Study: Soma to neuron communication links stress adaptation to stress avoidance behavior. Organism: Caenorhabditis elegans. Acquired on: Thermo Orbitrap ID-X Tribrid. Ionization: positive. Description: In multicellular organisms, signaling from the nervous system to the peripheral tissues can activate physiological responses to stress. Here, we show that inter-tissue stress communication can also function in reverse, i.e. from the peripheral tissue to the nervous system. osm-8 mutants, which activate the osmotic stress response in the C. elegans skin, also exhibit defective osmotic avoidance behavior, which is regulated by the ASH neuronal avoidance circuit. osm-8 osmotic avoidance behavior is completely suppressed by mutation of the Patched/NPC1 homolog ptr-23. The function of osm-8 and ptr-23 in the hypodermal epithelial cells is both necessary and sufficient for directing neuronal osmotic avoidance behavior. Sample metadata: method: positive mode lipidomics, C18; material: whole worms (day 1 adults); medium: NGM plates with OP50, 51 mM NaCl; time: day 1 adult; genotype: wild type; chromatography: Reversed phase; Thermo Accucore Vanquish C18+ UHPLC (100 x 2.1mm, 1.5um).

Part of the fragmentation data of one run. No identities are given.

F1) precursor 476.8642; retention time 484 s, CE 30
- LARGE, 10-100%: 54.246, 88.169, 97.679, 152.267, 377.536

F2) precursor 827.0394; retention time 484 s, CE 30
- LARGE, 10-100%: 146.982, 184.073, 643.469, 644.473, 767.461, 768.464
- SMALL, 0-10%: 337.274, 487.220, 621.488

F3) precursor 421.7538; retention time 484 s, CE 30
- LARGE, 10-100%: 68.220, 69.066, 103.461, 351.768

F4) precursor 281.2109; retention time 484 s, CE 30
- LARGE, 10-100%: 63.464, 68.841, 69.178, 78.363, 224.821, 263.162

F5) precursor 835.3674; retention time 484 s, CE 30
- LARGE, 10-100%: 184.073, 186.077, 425.478, 517.869, 542.282, 599.794

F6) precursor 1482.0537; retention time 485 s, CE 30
- LARGE, 10-100%: 184.073
- SMALL, 0-10%: 716.523, 766.540

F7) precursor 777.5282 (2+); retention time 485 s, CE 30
- LARGE, 10-100%: 184.073, 594.457, 605.456, 788.517
- SMALL, 0-10%: 524.317, 606.464, 718.454, 729.449, 777.526

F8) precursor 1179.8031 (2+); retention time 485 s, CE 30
- LARGE, 10-100%: 184.073, 524.312, 605.457, 606.460, 729.452, 788.518
- SMALL, 0-10%: 185.078, 643.472, 730.447, 766.542, 789.525, 804.555, 826.530, 1177.365, 1323.342, 2231.353

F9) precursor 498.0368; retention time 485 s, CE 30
- LARGE, 10-100%: 133.853, 147.009, 174.107, 202.107, 414.455

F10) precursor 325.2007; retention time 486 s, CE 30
- LARGE, 10-100%: 195.129, 228.103, 238.279, 293.766

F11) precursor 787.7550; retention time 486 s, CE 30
- LARGE, 10-100%: 86.096, 146.982, 583.471, 605.454, 729.447
- SMALL, 0-10%: 184.073, 299.257

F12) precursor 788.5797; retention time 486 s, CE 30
- LARGE, 10-100%: 86.096, 146.982, 583.472, 605.454, 606.457, 729.446
- SMALL, 0-10%: 184.073, 299.258, 730.452

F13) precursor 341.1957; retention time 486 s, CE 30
- LARGE, 10-100%: 53.033, 58.282, 67.014, 145.671, 147.137, 152.537, 201.732, 237.358

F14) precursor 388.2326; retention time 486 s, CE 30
- LARGE, 10-100%: 55.979, 88.112, 127.662, 168.898

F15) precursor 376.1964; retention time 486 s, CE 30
- LARGE, 10-100%: 88.112, 97.694, 107.992, 135.356, 203.892

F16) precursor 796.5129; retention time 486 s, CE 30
- LARGE, 10-100%: 146.982, 184.073, 524.315, 605.455
- SMALL, 0-10%: 86.096, 90.004, 102.055, 185.077, 254.798, 417.881, 430.858, 517.801, 643.471, 729.447, 767.466

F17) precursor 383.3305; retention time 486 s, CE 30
- LARGE, 10-100%: 64.000, 192.813, 252.915, 279.176, 296.131, 357.944, 383.332

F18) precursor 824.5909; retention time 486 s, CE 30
- LARGE, 10-100%: 184.073
- SMALL, 0-10%: 766.542

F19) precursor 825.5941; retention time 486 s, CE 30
- LARGE, 10-100%: 146.982, 184.073, 185.077, 643.470, 767.450

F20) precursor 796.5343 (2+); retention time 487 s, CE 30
- LARGE, 10-100%: 184.073, 185.077, 524.312, 605.458, 643.470
- SMALL, 0-10%: 152.494, 159.266, 184.053, 223.794, 313.271, 525.313, 570.235, 611.506, 623.503, 624.514, 631.485, 676.226, 729.441, 788.521, 1448.938

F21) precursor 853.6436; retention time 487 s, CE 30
- LARGE, 10-100%: 146.982, 158.183, 184.073, 376.308, 670.482

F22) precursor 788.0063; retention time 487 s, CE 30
- LARGE, 10-100%: 86.096, 146.982, 583.472, 605.454, 729.446
- SMALL, 0-10%: 184.073, 299.257

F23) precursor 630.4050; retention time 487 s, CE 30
- LARGE, 10-100%: 123.117, 202.108, 473.333, 485.279

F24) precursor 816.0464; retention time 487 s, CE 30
- LARGE, 10-100%: 184.073
- SMALL, 0-10%: 86.096

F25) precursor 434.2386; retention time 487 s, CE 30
- LARGE, 10-100%: 78.949, 88.112, 114.843, 117.956

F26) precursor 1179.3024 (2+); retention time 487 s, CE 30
- LARGE, 10-100%: 184.073, 264.752, 464.316, 524.314, 525.328, 605.455, 643.472, 729.446, 788.518, 1416.373, 1923.361, 2184.878, 2304.400
- SMALL, 0-10%: 193.675, 436.028

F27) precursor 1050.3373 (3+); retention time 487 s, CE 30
- LARGE, 10-100%: 216.124, 285.182, 658.939, 949.951, 979.302, 1050.341
- SMALL, 0-10%: 446.642, 905.057

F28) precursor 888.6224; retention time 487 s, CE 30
- LARGE, 10-100%: 96.331, 143.515, 155.172, 184.073, 250.668

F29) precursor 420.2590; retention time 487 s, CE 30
- LARGE, 10-100%: 53.553, 92.180, 325.567

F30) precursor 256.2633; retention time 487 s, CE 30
- LARGE, 10-100%: 56.482, 75.819, 89.559, 101.156, 128.994, 253.583, 256.262

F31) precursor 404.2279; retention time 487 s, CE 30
- LARGE, 10-100%: 56.175, 64.602, 73.697, 128.797, 182.807, 191.353, 305.079, 385.344

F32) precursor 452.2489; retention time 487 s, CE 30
- LARGE, 10-100%: 52.841, 54.649, 55.154, 133.086, 239.150, 403.100

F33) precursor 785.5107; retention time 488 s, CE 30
- LARGE, 10-100%: 105.071, 175.003, 180.117, 184.074, 464.315

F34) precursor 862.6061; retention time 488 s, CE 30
- LARGE, 10-100%: 184.073
- SMALL, 0-10%: 804.551

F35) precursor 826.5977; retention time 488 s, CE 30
- LARGE, 10-100%: 146.982, 184.073, 643.469, 644.472, 767.461
- SMALL, 0-10%: 185.077, 337.275, 621.487, 768.460

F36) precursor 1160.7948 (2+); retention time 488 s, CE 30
- LARGE, 10-100%: 184.073, 195.700, 285.485, 481.346, 605.457, 729.449, 788.516, 941.795, 1028.531, 1494.388, 2014.811

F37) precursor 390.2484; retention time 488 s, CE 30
- LARGE, 10-100%: 55.080, 88.112, 102.864, 149.023, 221.187

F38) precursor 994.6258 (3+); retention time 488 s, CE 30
- LARGE, 10-100%: 216.123, 217.126, 284.183, 285.182, 298.201, 426.272, 454.335, 485.281, 533.335, 568.369, 675.429, 699.405, 855.551, 922.574, 994.628, 1266.750, 1341.863, 1342.830, 1417.941, 1828.157
- SMALL, 0-10%: 356.256

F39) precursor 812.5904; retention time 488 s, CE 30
- LARGE, 10-100%: 86.096, 146.981, 184.073, 609.490, 631.469, 755.462
- SMALL, 0-10%: 185.077, 265.132, 325.271, 607.552, 632.483, 677.954

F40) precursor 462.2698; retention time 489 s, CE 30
- LARGE, 10-100%: 88.112, 107.539, 242.958, 411.836
